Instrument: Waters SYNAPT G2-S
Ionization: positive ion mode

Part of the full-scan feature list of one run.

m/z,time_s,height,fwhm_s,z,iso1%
427.220,428,1.3e4,6,-,-
306.707,428,1.1e4,5,-,-
322.137,428,1.0e4,11,-,-
567.278,428,9.4e3,15,-,-
558.277,429,8.7e4,7,1,27
580.260,429,3.2e4,7,-,-
870.468,429,1.5e4,4,-,-
545.294,429,1.3e4,8,-,-
435.737,429,9.5e3,5,-,-
245.186,430,2.7e5,4,1,12
267.168,430,3.9e4,5,1,13
530.282,430,2.9e4,7,1,36
467.214,430,2.8e4,8,-,-
552.265,430,1.9e4,7,-,-
584.316,430,1.9e4,6,1,46
394.159,430,1.7e4,11,-,-
495.209,430,1.4e4,7,-,-
479.252,430,1.2e4,6,-,-
621.289,431,1.8e4,8,1,45
360.213,432,2.0e4,11,-,-
553.264,432,1.2e4,10,-,-
507.245,433,3.7e4,5,1,47
413.144,433,2.3e4,5,-,-
659.324,433,2.2e4,6,1,50
379.159,433,2.1e4,8,-,-
773.368,433,1.7e4,6,1,52
561.298,433,1.6e4,5,-,-
570.305,433,1.4e4,5,2,58
681.305,433,1.3e4,6,1,38
299.100,433,1.1e4,4,-,-
304.166,434,4.3e4,5,1,18
502.270,434,3.4e4,5,1,36
452.248,434,2.9e4,5,-,-
346.197,434,2.9e4,12,-,-
430.266,434,2.5e4,5,-,-
417.234,434,1.9e4,14,-,-
468.590,434,1.2e4,5,3,80
562.300,434,1.1e4,7,-,-
188.071,434,9.8e3,5,-,-
328.223,435,3.2e4,6,1,18
348.153,435,2.9e4,6,1,18
368.179,435,2.7e4,5,1,20
187.108,435,2.3e4,6,-,-
181.097,435,2.1e4,5,-,-
215.103,435,1.7e4,5,-,-
413.587,435,1.7e4,4,3,70
116.071,435,1.5e4,20,-,-
408.239,435,1.5e4,4,2,40
619.877,435,1.2e4,4,-,-
381.210,435,1.2e4,13,-,-
532.274,435,1.0e4,9,-,-
263.139,436,8.2e4,19,1,13
405.177,436,2.8e4,5,1,23
446.260,436,1.2e4,4,-,-
259.115,437,8.7e4,4,-,-
427.159,437,4.9e4,5,1,21
474.255,437,2.0e4,10,-,-
447.244,437,1.9e4,13,-,-
378.165,437,1.9e4,6,-,-
759.388,437,1.8e4,4,1,50
781.371,437,1.5e4,5,1,44
675.355,437,1.2e4,5,-,-
556.803,437,1.1e4,4,-,-
532.264,437,1.1e4,11,-,-
377.146,437,1.1e4,4,-,-
491.211,438,5.1e4,5,-,-
245.186,438,4.8e4,5,-,-
411.162,438,4.2e4,5,-,-
469.229,438,3.5e4,6,-,-
498.303,438,3.4e4,4,-,-
621.346,438,2.7e4,5,2,65
185.129,438,2.4e4,4,-,-
265.116,438,2.0e4,5,-,-
514.191,438,1.5e4,5,-,-
243.134,438,1.5e4,6,-,-
352.148,438,1.5e4,6,-,-
566.247,438,1.5e4,8,-,-
371.193,438,1.3e4,6,-,-
518.281,438,1.3e4,11,-,-
437.202,438,1.3e4,10,-,-
470.813,438,1.1e4,4,-,-
461.258,438,1.1e4,13,-,-
940.619,438,9.8e3,4,-,-
510.254,439,1.9e4,9,-,-
542.311,439,1.8e4,5,2,56
888.397,439,1.1e4,6,-,-
570.277,439,1.0e4,4,-,-
431.250,440,8.7e4,5,1,20
774.352,440,5.5e4,6,1,36
453.232,440,4.9e4,5,1,25
470.261,440,3.4e4,4,1,28
610.270,440,2.2e4,5,1,36
392.218,440,2.2e4,5,-,-
475.241,440,1.3e4,33,-,-
592.836,440,1.1e4,5,-,-
704.348,440,1.1e4,10,1,45
261.145,440,1.1e4,8,-,-
441.224,440,9.6e3,8,-,-
489.256,442,2.6e4,4,-,-
494.258,442,2.2e4,8,-,-
